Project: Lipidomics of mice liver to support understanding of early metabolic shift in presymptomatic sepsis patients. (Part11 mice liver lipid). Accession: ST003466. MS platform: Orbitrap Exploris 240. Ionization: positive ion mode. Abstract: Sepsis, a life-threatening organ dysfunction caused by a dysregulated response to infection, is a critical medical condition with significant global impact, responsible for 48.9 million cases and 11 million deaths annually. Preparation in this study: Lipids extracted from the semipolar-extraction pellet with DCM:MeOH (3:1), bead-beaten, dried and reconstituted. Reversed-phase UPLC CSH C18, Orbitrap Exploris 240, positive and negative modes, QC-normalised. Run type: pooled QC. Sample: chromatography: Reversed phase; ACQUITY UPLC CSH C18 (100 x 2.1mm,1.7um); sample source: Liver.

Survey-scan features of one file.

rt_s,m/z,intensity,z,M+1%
830,1219.256,2.8e6,1,111
830,1142.220,2.3e6,1,95
830,815.700,2.3e6,1,50
830,1218.256,2.2e6,-,-
830,810.682,2.0e6,1,65
830,1258.107,1.9e6,1,114
830,832.663,1.7e6,1,69
830,1039.250,1.3e6,1,79
830,1263.193,1.3e6,-,-
830,681.484,1.1e6,-,-
830,1203.227,1.0e6,-,-
830,1105.316,9.8e5,-,-
830,950.201,7.4e5,1,87
830,1115.190,5.9e5,-,-
830,1114.192,5.0e5,-,-
830,1083.184,4.6e5,1,90
830,1044.229,4.3e5,-,-
830,1307.257,4.2e5,-,-
830,1192.238,4.1e5,1,100
830,1248.288,4.1e5,-,-
830,1122.227,3.4e5,-,-
830,752.561,3.0e5,-,-
831,1278.223,3.7e6,-,-
831,1158.362,1.4e6,1,104
831,1257.107,1.4e6,-,-
831,1134.348,1.2e6,-,-
831,842.664,8.0e5,1,63
831,1245.124,7.0e5,1,87
831,1096.218,3.7e5,-,-
831,1247.288,2.9e5,-,-
831,669.543,3.3e6,1,41
831,784.666,1.9e6,1,54
831,806.648,1.5e6,1,46
831,1271.260,1.4e6,1,42
831,685.517,1.3e6,1,42
831,1287.271,1.3e6,-,-
831,789.684,1.0e6,1,56
831,1324.320,9.2e5,1,103
831,1202.225,6.9e5,-,-
831,701.410,3.4e5,-,-
832,1054.221,3.4e6,1,83
832,1444.381,2.8e6,1,139
832,1052.209,1.4e6,1,90
832,1068.239,1.3e6,1,99
832,1322.326,6.7e5,-,-
832,692.619,5.2e5,-,-
832,438.379,3.3e5,-,-
833,1333.223,6.1e5,-,-
833,686.441,4.3e5,-,-
833,1328.313,4.0e5,-,-
833,1312.299,3.4e5,-,-
833,638.656,3.1e5,-,-
833,698.255,3.3e6,1,67
833,628.603,2.3e6,1,40
833,719.702,2.3e6,1,47
833,1356.254,8.3e5,-,-
833,1140.204,5.4e5,-,-
834,642.580,2.1e6,-,-
834,621.601,1.2e6,-,-
835,1221.582,3.7e6,1,96
835,1118.334,2.6e6,-,-
835,738.549,2.4e6,-,-
835,1371.364,1.8e6,-,-
835,305.331,1.3e6,-,-
835,308.026,1.2e6,-,-
836,1185.308,4.5e6,-,-
836,1222.106,4.2e6,-,-
836,1206.319,3.8e6,1,68
836,355.070,3.4e6,1,24
836,1367.261,3.1e6,1,121
836,268.978,2.9e6,-,-
836,1087.323,2.7e6,1,81
836,285.010,2.6e6,-,-
836,1205.324,2.2e6,-,-
836,1366.258,2.1e6,-,-
836,305.591,2.0e6,-,-
836,1284.274,2.0e6,1,91
836,1162.283,1.9e6,-,-
836,305.342,1.7e6,-,-
836,1086.320,1.7e6,-,-
836,305.092,1.7e6,-,-
836,445.120,1.6e6,-,-
836,1278.307,1.6e6,-,-
836,305.841,1.5e6,-,-
836,225.043,1.5e6,-,-
836,1234.358,1.2e6,1,107
836,1310.194,2.8e6,1,89
836,227.450,1.5e6,-,-
837,299.062,3.2e6,-,-
837,1163.287,2.9e6,1,70
837,999.288,2.4e6,1,80
837,1141.208,1.7e6,-,-
837,1140.207,1.4e6,-,-
837,1281.312,8.7e5,-,-
838,963.250,2.9e6,1,72
838,936.305,2.5e6,1,69
838,998.289,2.1e6,-,-
838,1251.230,1.3e6,1,86
838,1298.239,1.2e6,-,-
838,764.574,1.1e6,-,-
